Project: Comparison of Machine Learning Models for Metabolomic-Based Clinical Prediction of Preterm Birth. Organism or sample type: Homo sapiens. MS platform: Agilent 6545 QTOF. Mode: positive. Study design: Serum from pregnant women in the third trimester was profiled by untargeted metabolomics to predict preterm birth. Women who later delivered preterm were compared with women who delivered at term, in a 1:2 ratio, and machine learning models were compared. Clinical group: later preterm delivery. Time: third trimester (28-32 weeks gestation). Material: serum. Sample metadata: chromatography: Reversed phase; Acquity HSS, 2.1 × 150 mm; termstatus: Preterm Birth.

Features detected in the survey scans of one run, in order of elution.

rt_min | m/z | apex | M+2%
2.96 | 228.120 | 6.3e2 | -
2.96 | 220.116 | 4.6e2 | -
2.97 | 180.063 | 6.5e2 | -
2.97 | 242.099 | 6.5e2 | -
2.97 | 122.097 | 3.9e2 | -
2.98 | 116.070 | 4.4e2 | -
2.99 | 231.084 | 1.4e3 | -
2.99 | 249.065 | 3.0e2 | -
2.99 | 245.099 | 1.2e3 | -
2.99 | 178.122 | 6.1e2 | -
2.99 | 195.063 | 3.8e2 | -
2.99 | 91.006 | 3.7e2 | -
3.00 | 147.031 | 1.4e3 | -
3.01 | 249.159 | 5.1e2 | -
3.01 | 121.520 | 4.3e2 | -
3.01 | 289.125 | 3.1e2 | -
3.02 | 226.105 | 1.3e3 | -
3.02 | 111.044 | 3.3e2 | -
3.03 | 184.003 | 3.8e2 | -
3.03 | 203.089 | 3.9e2 | -
3.04 | 257.149 | 3.7e2 | -
3.05 | 170.081 | 6.0e2 | -
3.05 | 238.106 | 3.9e2 | -
3.05 | 167.068 | 1.0e3 | -
3.05 | 164.920 | 4.3e2 | -
3.06 | 268.114 | 1.4e3 | -
3.06 | 170.117 | 6.9e2 | -
3.06 | 431.225 | 5.4e2 | -
3.06 | 151.039 | 5.0e2 | -
3.06 | 130.527 | 4.8e2 | -
3.06 | 192.063 | 4.8e2 | -
3.06 | 176.073 | 4.2e2 | -
3.06 | 287.109 | 3.9e2 | -
3.06 | 183.073 | 1.3e3 | -
3.06 | 212.092 | 4.2e2 | -
3.07 | 215.089 | 7.8e2 | -
3.07 | 227.052 | 3.8e2 | -
3.07 | 190.047 | 2.8e2 | -
3.07 | 185.078 | 1.7e3 | -
3.08 | 229.068 | 1.4e3 | -
3.08 | 201.074 | 1.0e3 | -
3.08 | 195.062 | 4.9e2 | -
3.09 | 239.089 | 6.1e2 | -
3.09 | 319.161 | 3.0e2 | -
3.09 | 144.102 | 2.7e2 | -
3.09 | 131.002 | 3.4e2 | -
3.10 | 194.118 | 3.8e2 | -
3.10 | 169.097 | 5.4e2 | -
3.10 | 184.095 | 5.0e2 | -
3.11 | 201.109 | 6.2e2 | -
3.11 | 69.495 | 4.1e2 | -
3.12 | 144.991 | 2.9e2 | -
3.12 | 91.007 | 2.8e2 | -
3.13 | 219.054 | 1.7e3 | -
3.13 | 172.133 | 1.0e3 | -
3.13 | 182.078 | 7.5e2 | -
3.14 | 107.541 | 6.3e2 | -
3.14 | 194.079 | 4.3e2 | -
3.14 | 194.935 | 2.8e2 | -
3.15 | 87.028 | 6.1e2 | -
3.15 | 224.128 | 5.2e2 | -
3.15 | 122.097 | 3.5e2 | -
3.15 | 224.090 | 3.2e2 | -
3.15 | 183.064 | 1.2e3 | -
3.16 | 149.058 | 3.2e2 | -
3.17 | 227.139 | 1.7e3 | -
3.19 | 168.100 | 4.2e2 | -
3.19 | 126.056 | 3.0e2 | -
3.19 | 193.084 | 7.4e2 | -
3.19 | 242.100 | 3.2e2 | -
3.20 | 185.128 | 9.2e2 | -
3.20 | 287.109 | 6.4e2 | -
3.20 | 146.118 | 6.2e2 | -
3.20 | 247.115 | 4.9e2 | -
3.20 | 130.007 | 2.9e2 | -
3.21 | 221.089 | 8.8e2 | -
3.21 | 231.084 | 7.7e2 | -
3.22 | 111.044 | 3.5e2 | -
3.22 | 112.028 | 3.2e2 | -
3.23 | 189.074 | 5.3e2 | -
3.23 | 91.007 | 4.1e2 | -
3.24 | 143.071 | 8.9e2 | -
3.24 | 140.951 | 2.9e2 | -
3.24 | 165.052 | 8.1e2 | -
3.24 | 261.122 | 7.9e2 | -
3.24 | 268.115 | 7.0e2 | -
3.24 | 115.075 | 5.3e2 | -
3.24 | 97.065 | 4.1e2 | -
3.24 | 214.143 | 3.4e2 | -
3.24 | 323.157 | 3.4e2 | -
3.25 | 174.052 | 5.0e2 | -
3.25 | 208.095 | 4.1e2 | -
3.25 | 319.161 | 3.7e2 | -
3.25 | 99.987 | 2.8e2 | -
3.26 | 201.074 | 1.1e3 | -
3.26 | 165.112 | 8.4e2 | -
3.26 | 102.033 | 4.7e2 | -
3.26 | 173.030 | 3.3e2 | -
3.26 | 175.034 | 9.6e2 | -
3.26 | 249.064 | 4.9e2 | -
